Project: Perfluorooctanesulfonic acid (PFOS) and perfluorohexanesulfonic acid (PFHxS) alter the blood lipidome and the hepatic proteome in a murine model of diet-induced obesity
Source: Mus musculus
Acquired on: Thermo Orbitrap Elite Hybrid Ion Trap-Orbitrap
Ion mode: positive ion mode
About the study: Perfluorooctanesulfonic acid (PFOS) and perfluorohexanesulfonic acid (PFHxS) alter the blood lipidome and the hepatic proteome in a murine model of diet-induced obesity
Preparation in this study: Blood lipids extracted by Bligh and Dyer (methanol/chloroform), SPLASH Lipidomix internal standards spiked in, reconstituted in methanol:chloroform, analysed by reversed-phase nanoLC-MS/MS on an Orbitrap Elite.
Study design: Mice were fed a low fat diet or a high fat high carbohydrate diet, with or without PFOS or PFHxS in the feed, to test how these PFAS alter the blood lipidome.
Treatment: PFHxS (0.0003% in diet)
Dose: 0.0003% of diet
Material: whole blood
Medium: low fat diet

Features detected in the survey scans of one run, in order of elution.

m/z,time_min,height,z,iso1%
670.175,31.43,6.1e2,-,-
452.870,31.45,1.2e3,-,-
430.888,31.48,3.8e3,-,-
432.885,31.48,3.0e3,-,-
428.891,31.48,2.1e3,-,-
434.882,31.48,1.5e3,-,-
414.061,31.60,4.1e3,1,21
523.133,31.60,9.4e2,-,-
432.071,31.60,8.2e2,-,-
454.053,31.60,8.1e2,-,-
413.077,31.60,7.9e2,-,-
607.210,31.66,6.0e2,-,-
441.298,31.74,1.0e3,-,-
432.885,31.77,6.1e3,-,-
430.888,31.77,5.4e3,-,-
428.891,31.77,2.9e3,-,-
434.882,31.77,1.9e3,-,-
452.870,31.77,1.3e3,-,-
601.189,31.79,2.8e3,1,30
377.230,31.82,1.3e3,1,41
471.184,31.84,7.7e2,-,-
465.143,31.88,9.2e2,-,-
471.307,31.90,1.3e3,-,-
523.133,31.90,9.5e2,-,-
658.413,32.10,7.2e2,-,-
432.885,32.13,4.2e3,-,-
454.867,32.13,1.1e3,-,-
450.873,32.13,7.7e2,-,-
363.178,32.17,1.1e3,-,-
428.891,32.20,2.8e3,-,-
434.882,32.20,1.9e3,-,-
452.870,32.20,1.5e3,-,-
441.072,32.32,6.3e2,-,-
407.241,32.32,6.1e2,-,-
441.152,32.32,6.0e2,-,-
760.585,32.37,2.6e3,-,-
815.214,32.37,1.2e3,-,-
742.196,32.46,7.3e2,-,-
365.157,32.46,6.1e2,-,-
403.245,32.55,1.4e3,-,-
571.322,32.58,1.1e3,-,-
802.480,32.66,7.0e2,-,-
538.162,32.71,7.0e3,-,-
693.182,32.71,6.1e2,-,-
507.084,32.74,8.0e2,-,-
430.888,32.76,4.5e3,-,-
432.885,32.76,3.8e3,-,-
428.891,32.76,2.3e3,-,-
377.257,32.76,1.0e3,-,-
665.901,32.76,9.0e2,-,-
607.210,32.76,7.0e2,-,-
579.122,32.78,1.8e3,1,40
668.177,32.78,1.6e3,-,-
454.867,32.78,7.8e2,-,-
550.217,32.78,7.7e2,-,-
591.314,32.78,7.5e2,-,-
670.175,32.78,7.4e2,-,-
631.354,32.78,6.6e2,-,-
733.468,32.78,6.2e2,-,-
689.299,32.81,8.1e2,-,-
647.391,32.83,8.6e2,-,-
368.241,32.83,6.5e2,-,-
566.070,32.83,6.3e2,-,-
684.203,32.86,6.0e3,1,55
758.221,32.86,1.8e3,1,62
374.244,32.86,1.6e3,-,-
651.145,32.86,1.6e3,-,-
658.413,32.86,1.4e3,-,-
710.952,32.86,1.2e3,-,-
624.236,32.86,8.3e2,-,-
396.226,32.86,6.4e2,-,-
832.241,32.86,6.0e2,-,-
577.126,32.89,5.5e3,1,45
613.180,32.89,2.6e3,-,-
615.139,32.89,2.0e3,1,52
441.209,32.89,1.9e3,-,-
483.353,32.89,1.4e3,-,-
653.124,32.89,1.2e3,-,-
687.200,32.89,1.1e3,-,-
689.441,32.89,9.0e2,-,-
539.161,32.93,2.2e3,-,-
564.074,32.93,1.4e3,-,-
507.101,32.93,9.3e2,-,-
732.966,32.93,8.1e2,-,-
746.466,32.93,6.8e2,-,-
505.335,32.96,4.5e3,-,-
542.324,32.96,2.0e3,-,-
356.074,32.96,1.9e3,-,-
452.870,32.96,1.0e3,-,-
724.452,32.98,9.9e2,-,-
666.926,32.98,9.1e2,-,-
622.900,32.98,8.7e2,2,64
644.913,32.98,8.3e2,-,-
689.158,32.98,8.3e2,1,70
816.215,33.02,1.5e3,-,-
500.379,33.02,1.5e3,-,-
629.194,33.02,1.3e3,-,-
506.086,33.02,1.2e3,-,-
575.318,33.02,1.1e3,-,-
702.213,33.02,1.1e3,-,-
537.149,33.02,1.1e3,-,-
374.098,33.02,1.0e3,-,-
702.941,33.02,1.0e3,-,-
655.383,33.02,8.1e2,-,-
525.267,33.02,7.1e2,-,-
654.125,33.02,6.8e2,-,-
743.193,33.02,6.3e2,-,-
440.088,33.07,2.9e3,1,30
614.179,33.07,8.5e2,-,-
711.455,33.07,8.0e2,-,-
697.453,33.07,7.8e2,-,-
614.388,33.07,7.6e2,-,-
667.366,33.07,7.6e2,-,-
699.409,33.07,7.5e2,-,-
382.044,33.07,7.2e2,-,-
760.201,33.07,6.6e2,-,-
692.406,33.07,6.5e2,-,-
680.426,33.09,1.5e3,2,69
451.303,33.09,1.5e3,-,-
506.338,33.09,1.4e3,-,-
462.070,33.09,1.4e3,-,-
652.146,33.09,8.4e2,-,-
699.930,33.09,8.2e2,-,-
385.183,33.09,7.5e2,-,-
601.087,33.09,6.8e2,-,-
511.251,33.09,6.7e2,-,-
481.261,33.09,6.5e2,-,-
620.436,33.09,6.4e2,-,-
549.303,33.09,6.3e2,-,-
451.266,33.14,1.1e3,-,-
427.230,33.14,1.0e3,-,-
479.261,33.14,8.8e2,-,-
667.428,33.14,7.0e2,-,-
417.246,33.14,6.8e2,-,-
541.120,33.22,8.5e3,1,33
470.099,33.22,2.1e3,-,-
432.090,33.22,1.4e3,-,-
577.334,33.22,1.2e3,-,-
479.211,33.22,9.6e2,-,-
724.954,33.22,9.4e2,-,-
636.400,33.22,8.2e2,-,-
658.915,33.22,7.4e2,-,-
557.308,33.22,7.1e2,-,-
441.070,33.27,2.4e3,-,-
702.439,33.27,1.2e3,-,-
476.018,33.27,1.1e3,-,-
519.292,33.27,9.9e2,-,-
545.344,33.27,9.1e2,-,-
557.094,33.27,7.7e2,-,-
467.262,33.27,7.7e2,-,-
390.111,33.27,7.7e2,-,-
453.209,33.27,7.3e2,-,-
551.320,33.27,6.6e2,-,-
464.269,33.27,6.5e2,-,-
479.297,33.30,2.0e3,-,-
367.992,33.30,1.7e3,-,-
688.939,33.30,1.3e3,-,-
509.272,33.30,8.1e2,-,-
465.143,33.30,6.9e2,-,-
427.266,33.30,6.6e2,-,-
478.208,33.33,3.2e3,-,-
394.270,33.33,1.1e3,-,-
461.250,33.33,1.1e3,-,-
465.246,33.33,7.8e2,-,-
543.116,33.35,2.1e3,-,-
758.568,33.35,1.7e3,-,-
491.261,33.35,1.5e3,-,-
379.172,33.35,1.4e3,-,-
485.287,33.35,7.5e2,-,-
608.391,33.35,6.0e2,-,-
380.200,33.39,8.5e3,-,-
402.182,33.39,2.6e3,-,-
414.236,33.39,2.3e3,-,-
484.314,33.39,1.7e3,-,-
473.250,33.39,1.4e3,-,-
478.285,33.39,9.0e2,-,-
462.213,33.39,8.6e2,-,-
549.037,33.39,7.7e2,-,-
477.034,33.39,7.4e2,-,-
649.241,33.39,7.3e2,-,-
465.282,33.39,6.5e2,-,-
563.355,33.39,6.3e2,-,-
373.081,33.43,1.5e3,-,-
503.296,33.43,1.4e3,-,-
409.115,33.43,1.4e3,-,-
350.987,33.43,1.3e3,-,-
559.323,33.43,1.1e3,-,-
401.214,33.43,1.1e3,-,-
521.332,33.43,9.1e2,-,-
385.091,33.48,2.2e3,-,-
357.049,33.48,2.0e3,-,-
387.097,33.48,1.2e3,-,-
393.083,33.48,1.2e3,-,-
369.125,33.48,1.0e3,-,-
519.234,33.48,6.7e2,-,-
467.225,33.48,6.1e2,-,-
414.269,33.51,1.0e4,1,11
441.297,33.51,5.5e3,1,31
381.100,33.51,4.1e3,1,23
383.203,33.51,2.7e3,-,-
